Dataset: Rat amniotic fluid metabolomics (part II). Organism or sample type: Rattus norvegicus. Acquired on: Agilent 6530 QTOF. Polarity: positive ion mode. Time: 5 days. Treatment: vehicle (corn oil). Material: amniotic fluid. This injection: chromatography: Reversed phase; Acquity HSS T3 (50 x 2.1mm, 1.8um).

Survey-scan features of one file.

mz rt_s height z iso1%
371.327 1275 5.3e3 - -
393.309 1275 4.7e3 1 34
372.347 1275 9.6e3 1 19
353.245 1276 2.6e3 - -
390.298 1276 1.9e3 - -
144.984 1276 3.7e3 - -
142.981 1278 4.0e3 - -
174.960 1278 1.8e3 - -
338.251 1279 1.9e3 - -
400.343 1279 6.3e3 - -
468.309 1279 3.7e3 - -
142.029 1279 2.8e3 - -
200.024 1279 1.8e3 - -
253.633 1280 2.4e3 - -
309.234 1280 3.0e3 - -
185.115 1280 2.3e3 - -
321.240 1281 5.0e3 - -
353.250 1281 2.0e3 - -
255.231 1282 5.5e3 1 21
311.194 1282 4.5e3 1 19
185.993 1282 2.3e3 - -
247.227 1282 6.1e3 1 18
143.090 1282 2.3e3 - -
352.224 1282 1.8e3 - -
331.181 1283 3.0e3 - -
369.244 1283 2.9e3 - -
313.230 1283 2.1e3 - -
176.611 1283 1.8e3 - -
345.239 1284 2.8e3 1 30
233.189 1284 2.0e3 - -
525.283 1285 5.0e3 1 38
377.265 1285 4.3e3 - -
382.441 1285 3.4e3 1 31
117.957 1285 1.9e3 - -
309.236 1286 3.7e3 - -
249.183 1286 2.7e3 - -
289.184 1286 2.4e3 - -
373.240 1286 2.3e3 - -
225.911 1286 1.8e3 - -
399.252 1286 3.9e3 - -
337.112 1286 1.9e3 - -
295.217 1287 8.6e3 - -
319.225 1287 6.6e3 - -
156.987 1287 3.1e3 - -
311.198 1287 3.0e3 - -
142.984 1287 4.2e3 - -
398.362 1287 2.8e3 - -
317.207 1288 3.6e3 - -
355.247 1288 2.2e3 - -
143.032 1288 2.2e3 - -
279.217 1288 1.9e3 - -
281.228 1288 2.5e3 - -
296.223 1288 2.3e3 - -
339.243 1288 2.1e3 - -
293.209 1289 9.8e3 1 23
343.223 1289 4.4e3 1 24
253.214 1289 2.2e3 - -
140.962 1289 4.4e3 - -
280.224 1289 2.7e3 - -
338.238 1289 2.0e3 - -
375.210 1289 1.9e3 - -
426.359 1290 4.3e3 1 39
140.069 1290 2.9e3 - -
347.218 1290 2.1e3 - -
324.257 1291 1.9e3 - -
310.239 1291 4.6e3 - -
331.180 1291 2.2e3 - -
335.250 1292 3.3e3 - -
275.195 1292 1.9e3 - -
284.237 1292 9.1e3 1 24
185.991 1292 2.6e3 - -
368.352 1293 3.8e3 - -
147.952 1293 2.2e3 - -
551.198 1293 1.9e3 - -
263.198 1293 3.6e3 1 17
151.036 1293 2.2e3 - -
168.016 1294 2.6e3 - -
552.260 1294 2.6e3 - -
295.609 1294 2.1e3 2 42
104.107 1294 1.8e3 - -
357.252 1294 1.8e3 - -
432.194 1295 4.5e3 - -
361.236 1295 5.0e3 1 25
595.254 1295 2.0e3 - -
447.358 1295 1.9e3 - -
351.249 1296 3.4e3 - -
311.201 1296 2.9e3 - -
139.980 1296 2.5e3 - -
341.212 1296 2.3e3 - -
147.956 1296 2.1e3 - -
297.228 1296 1.9e3 - -
317.210 1297 2.3e3 - -
423.251 1297 1.8e3 - -
322.270 1297 7.0e3 - -
187.983 1297 1.8e3 - -
338.249 1298 1.8e3 - -
281.215 1298 6.7e3 - -
324.256 1298 2.1e3 - -
203.053 1299 1.9e3 - -
367.234 1299 1.8e3 - -
266.641 1299 5.0e3 - -
349.235 1299 3.6e3 - -
156.989 1299 2.7e3 - -
267.160 1299 1.9e3 - -
405.262 1300 9.6e3 - -
307.241 1300 2.7e3 - -
516.310 1300 2.1e3 - -
551.215 1300 3.7e3 - -
144.064 1300 1.9e3 - -
305.022 1300 1.8e3 - -
92.474 1301 1.9e3 - -
297.235 1301 1.9e3 - -
307.226 1302 6.0e3 - -
322.268 1302 5.0e3 - -
459.356 1302 4.9e3 - -
185.993 1302 2.7e3 - -
306.696 1302 5.9e3 - -
163.088 1302 4.0e3 - -
257.092 1302 3.9e3 - -
432.201 1302 2.4e3 - -
168.031 1303 8.0e3 - -
387.150 1303 6.0e3 - -
391.148 1303 4.8e3 1 24
404.187 1303 3.7e3 - -
262.171 1303 2.7e3 - -
418.168 1303 2.1e3 - -
329.216 1303 1.9e3 - -
430.389 1304 7.3e3 1 32
639.282 1304 2.8e3 1 46
424.279 1305 2.2e3 - -
427.302 1305 2.1e3 - -
516.306 1305 1.8e3 - -
402.256 1305 1.8e3 - -
303.230 1305 3.4e3 - -
296.133 1305 3.0e3 - -
399.253 1305 2.7e3 1 30
283.258 1305 2.0e3 - -
320.235 1305 1.9e3 - -
392.311 1305 1.8e3 - -
285.140 1306 6.2e3 - -
394.329 1306 5.6e3 - -
542.324 1306 4.4e3 1 48
290.640 1306 3.7e3 - -
140.583 1306 3.4e3 - -
338.258 1306 2.6e3 - -
495.324 1306 2.3e3 - -
564.309 1306 2.1e3 - -
380.257 1306 8.9e3 1 26
385.379 1306 7.6e3 1 26
307.240 1306 3.9e3 - -
597.274 1306 3.1e3 1 38
161.102 1306 2.9e3 - -
439.312 1306 2.3e3 - -
555.286 1306 2.2e3 - -
271.158 1306 2.0e3 - -
471.327 1306 1.9e3 - -
209.605 1306 1.8e3 - -
518.323 1307 6.8e3 1 31
278.640 1307 6.1e3 - -
255.146 1307 2.9e3 - -
230.120 1307 2.1e3 - -
351.245 1307 3.3e3 - -
540.310 1307 2.7e3 1 45
413.278 1307 1.9e3 - -
397.241 1308 3.9e3 - -
263.199 1308 3.9e3 - -
207.133 1308 1.9e3 - -
434.268 1308 3.7e3 - -
412.286 1308 2.7e3 - -
383.264 1308 2.2e3 - -
373.235 1309 5.3e3 1 27
277.156 1309 3.9e3 2 30
441.227 1309 3.4e3 - -
599.311 1309 3.3e3 - -
139.978 1309 2.5e3 - -
532.379 1309 2.4e3 - -
426.292 1309 1.8e3 - -
683.307 1309 3.8e3 1 43
448.282 1309 3.8e3 - -
139.982 1309 3.0e3 - -
515.353 1309 2.0e3 - -
311.219 1310 7.2e3 1 24
425.218 1310 6.4e3 1 22
428.375 1310 2.8e3 - -
275.629 1310 2.6e3 - -
308.616 1310 2.6e3 - -
293.214 1310 4.0e3 - -
156.986 1310 3.1e3 - -
576.410 1310 3.1e3 - -
578.282 1310 2.7e3 - -
559.384 1310 2.6e3 - -
267.642 1310 2.4e3 - -
388.392 1310 2.1e3 - -
187.986 1310 1.9e3 - -
319.225 1311 9.3e3 1 25
341.230 1311 3.7e3 - -
643.342 1311 3.4e3 1 40
369.247 1311 1.9e3 - -
452.279 1311 3.3e3 - -
281.232 1311 2.6e3 - -
113.967 1311 2.5e3 - -
399.269 1311 2.5e3 - -
245.618 1311 2.4e3 - -
295.224 1312 5.3e3 - -
620.434 1312 2.8e3 - -
307.244 1312 4.0e3 - -
687.360 1312 2.6e3 1 47
603.410 1312 2.2e3 - -
302.225 1313 4.0e3 - -
497.347 1313 2.2e3 - -
311.209 1313 2.1e3 - -
355.252 1313 1.9e3 - -
431.315 1313 3.3e3 - -
313.157 1313 3.3e3 2 43
604.391 1313 2.4e3 - -
443.298 1314 7.8e3 1 24
392.315 1314 5.8e3 - -
343.198 1314 5.7e3 2 31
453.296 1314 2.7e3 - -
664.463 1314 2.6e3 - -
194.119 1314 2.3e3 - -
324.256 1314 2.3e3 - -
275.623 1314 2.2e3 - -
731.386 1314 2.1e3 - -
291.223 1314 2.0e3 - -
647.436 1314 1.9e3 - -
515.279 1314 4.7e3 - -
143.029 1314 2.6e3 - -
277.213 1315 5.0e3 1 20
365.218 1315 4.3e3 - -
727.334 1315 4.0e3 1 40
553.316 1315 2.6e3 1 37
708.489 1315 2.1e3 - -
112.007 1315 2.0e3 - -
193.125 1315 1.8e3 - -
140.068 1315 2.2e3 - -
369.242 1315 2.2e3 - -
117.957 1315 2.2e3 - -
283.233 1316 8.3e3 - -
390.232 1316 7.1e3 2 53
279.228 1316 2.6e3 - -
487.323 1316 9.6e3 1 32
323.255 1316 8.4e3 - -
353.263 1316 6.1e3 - -
185.113 1316 3.4e3 - -
369.248 1316 2.2e3 - -
263.201 1316 2.0e3 - -
542.322 1317 9.9e3 1 36
412.243 1317 8.9e3 2 49
280.153 1317 8.1e3 - -
443.229 1317 4.3e3 - -
288.634 1317 2.5e3 - -
279.223 1317 2.5e3 - -
801.495 1317 6.4e3 1 58
455.312 1317 5.2e3 - -
497.325 1317 2.9e3 - -
168.016 1317 2.7e3 - -
413.254 1317 1.9e3 - -
434.257 1318 8.1e3 2 48
531.348 1318 5.4e3 - -
465.246 1318 3.9e3 2 45
845.524 1318 3.2e3 1 60
147.953 1318 2.8e3 - -
281.228 1318 2.7e3 - -
395.329 1318 2.3e3 - -
407.225 1318 1.9e3 - -
260.639 1318 7.1e3 2 35
482.326 1318 6.9e3 - -
394.332 1318 6.8e3 - -
300.634 1318 4.0e3 - -
333.624 1318 3.5e3 2 33
628.296 1318 3.4e3 - -
439.269 1318 3.0e3 1 43
397.237 1318 2.8e3 - -
607.326 1318 2.7e3 1 47
299.633 1318 2.5e3 - -
483.323 1318 2.2e3 - -
104.107 1318 2.1e3 - -
86.960 1318 2.1e3 - -
301.632 1318 1.9e3 - -
309.218 1319 8.8e3 - -
568.339 1319 6.7e3 - -
303.647 1319 5.7e3 2 35
327.245 1319 3.8e3 - -
456.768 1319 3.2e3 - -
590.324 1319 3.0e3 - -
889.550 1319 1.8e3 1 62
201.132 1319 6.2e3 2 31
447.263 1319 6.1e3 1 28
478.286 1319 5.6e3 2 41
146.957 1319 2.2e3 - -
151.036 1319 2.1e3 - -
195.122 1320 5.8e3 - -
524.277 1320 4.7e3 - -
380.334 1320 4.6e3 - -
453.287 1320 2.3e3 2 90
532.350 1320 2.1e3 - -
771.360 1320 3.3e3 1 41
500.295 1320 3.0e3 2 52
117.955 1320 2.0e3 - -
331.224 1321 4.1e3 - -
239.150 1321 9.9e3 1 19
140.961 1321 5.5e3 - -
575.373 1321 2.6e3 - -
203.054 1321 2.2e3 - -
445.290 1322 2.3e3 - -
161.108 1322 1.9e3 - -
382.271 1322 1.8e3 - -
189.620 1322 9.2e3 2 23
337.236 1322 8.7e3 - -
299.258 1322 6.7e3 - -
396.211 1322 2.7e3 - -
378.232 1322 2.4e3 - -
139.053 1322 2.1e3 - -
255.232 1322 2.1e3 - -
169.107 1323 5.9e3 2 28
293.215 1323 3.3e3 - -
415.298 1323 3.1e3 - -
283.175 1323 7.7e3 - -
489.316 1323 4.0e3 - -
525.291 1323 2.9e3 - -
57.070 1323 1.9e3 - -
369.247 1323 1.8e3 - -
459.329 1324 4.7e3 1 33
533.341 1324 3.0e3 - -
537.331 1324 2.4e3 - -
419.189 1324 2.3e3 - -
375.251 1324 6.0e3 - -
146.960 1324 2.0e3 - -
428.772 1324 1.9e3 - -
539.312 1325 8.2e3 2 63
287.633 1325 4.8e3 2 40
321.623 1325 4.5e3 - -
327.205 1325 3.4e3 - -
815.387 1325 2.7e3 - -
281.646 1325 2.5e3 - -
594.271 1325 2.4e3 - -
329.609 1325 2.2e3 - -
308.623 1325 1.8e3 - -
299.633 1325 9.3e3 2 39
441.776 1325 8.6e3 1 21
301.631 1325 8.4e3 1 20
575.311 1325 8.2e3 2 57
604.291 1325 8.1e3 1 45
333.622 1325 7.4e3 - -
624.281 1325 6.5e3 1 44
429.779 1325 4.4e3 - -
572.298 1325 4.0e3 - -
388.527 1325 3.9e3 - -
560.300 1325 3.9e3 - -
320.624 1325 3.6e3 - -
380.529 1325 3.6e3 3 69
571.307 1325 3.5e3 - -
302.137 1325 3.0e3 - -
440.771 1325 3.0e3 - -
822.974 1325 2.9e3 2 97
593.308 1325 2.2e3 - -
556.441 1326 8.0e3 1 36
539.411 1326 7.2e3 1 35
582.296 1326 6.6e3 - -
623.367 1326 6.6e3 - -
634.311 1326 4.9e3 - -
293.644 1326 4.8e3 - -
574.300 1326 4.3e3 2 68
600.466 1326 3.4e3 - -
299.137 1326 3.3e3 - -
573.291 1326 3.2e3 2 59
602.276 1326 3.2e3 - -
618.263 1326 2.7e3 - -
550.305 1326 2.4e3 - -
825.963 1326 2.3e3 - -
255.229 1326 2.1e3 - -
577.355 1326 2.1e3 - -
530.292 1326 7.7e3 2 53
258.623 1326 5.0e3 - -
269.245 1326 4.8e3 - -
555.302 1326 2.8e3 - -
583.435 1326 2.4e3 - -
328.609 1326 2.3e3 - -
529.298 1326 2.3e3 - -
667.389 1326 2.1e3 - -
419.277 1327 9.0e3 1 36
390.297 1327 4.8e3 - -
311.199 1327 4.7e3 - -
62.061 1327 4.5e3 - -
235.205 1327 3.7e3 - -
399.355 1327 3.2e3 - -
487.325 1327 3.0e3 - -
500.282 1327 2.8e3 - -
420.757 1327 2.6e3 - -
497.199 1327 2.4e3 - -
395.229 1327 2.3e3 - -
534.295 1327 2.3e3 - -
533.770 1327 2.2e3 - -
419.275 1327 9.0e3 1 36
398.223 1327 3.5e3 - -
576.283 1327 3.2e3 - -
190.627 1327 2.7e3 - -
400.222 1327 2.3e3 - -
422.341 1327 2.2e3 - -
